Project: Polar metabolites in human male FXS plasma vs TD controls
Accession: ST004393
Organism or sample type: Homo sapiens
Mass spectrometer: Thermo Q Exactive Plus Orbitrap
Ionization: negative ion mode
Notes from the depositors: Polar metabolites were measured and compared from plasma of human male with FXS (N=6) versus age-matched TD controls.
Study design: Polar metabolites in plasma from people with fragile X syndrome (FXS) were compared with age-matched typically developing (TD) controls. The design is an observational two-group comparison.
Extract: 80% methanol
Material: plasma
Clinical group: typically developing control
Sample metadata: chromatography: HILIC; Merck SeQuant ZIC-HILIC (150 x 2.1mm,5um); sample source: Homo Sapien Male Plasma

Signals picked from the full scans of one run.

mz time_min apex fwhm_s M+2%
95.979 11.01 1.2e6 7 -
134.046 11.08 5.6e6 4 -
154.946 11.08 4.5e6 7 -
109.039 11.18 1.4e6 9 -
145.051 11.18 1.2e6 16 7
132.056 11.20 1.4e6 7 -
94.979 11.23 2.4e7 14 -
76.969 11.25 5.8e6 14 -
134.046 11.30 5.8e6 16 -
95.979 11.30 1.3e6 14 -
258.992 11.32 2.1e6 15 4
132.056 11.32 1.3e6 9 -
131.081 11.37 1.5e6 7 -
109.040 11.37 1.4e6 6 -
189.124 11.47 9.0e5 17 -
131.081 11.49 2.0e6 16 -
76.969 11.56 6.0e6 6 -
94.979 11.59 2.4e7 12 -
94.979 11.76 2.3e7 14 -
76.969 11.80 5.8e6 7 -
76.969 11.92 5.9e6 9 -
109.039 11.97 1.8e6 48 -
128.034 12.00 1.3e6 78 -
131.034 12.00 1.1e6 97 -
94.979 12.02 2.4e7 10 -
76.969 12.02 5.9e6 14 -
131.034 12.07 9.2e5 6 -
94.979 12.21 2.4e7 13 -
76.969 12.24 5.6e6 7 -
131.034 12.31 1.0e6 191 -
172.957 12.36 1.7e7 82 -
76.969 12.36 5.6e6 7 -
94.979 12.50 2.4e7 13 -
76.969 12.50 5.9e6 12 -
172.957 12.53 1.7e7 10 -
145.097 12.53 3.7e6 22 -
172.957 12.62 1.7e7 12 -
134.046 12.62 6.0e6 116 -
76.969 12.62 5.8e6 7 -
94.979 12.67 2.4e7 10 -
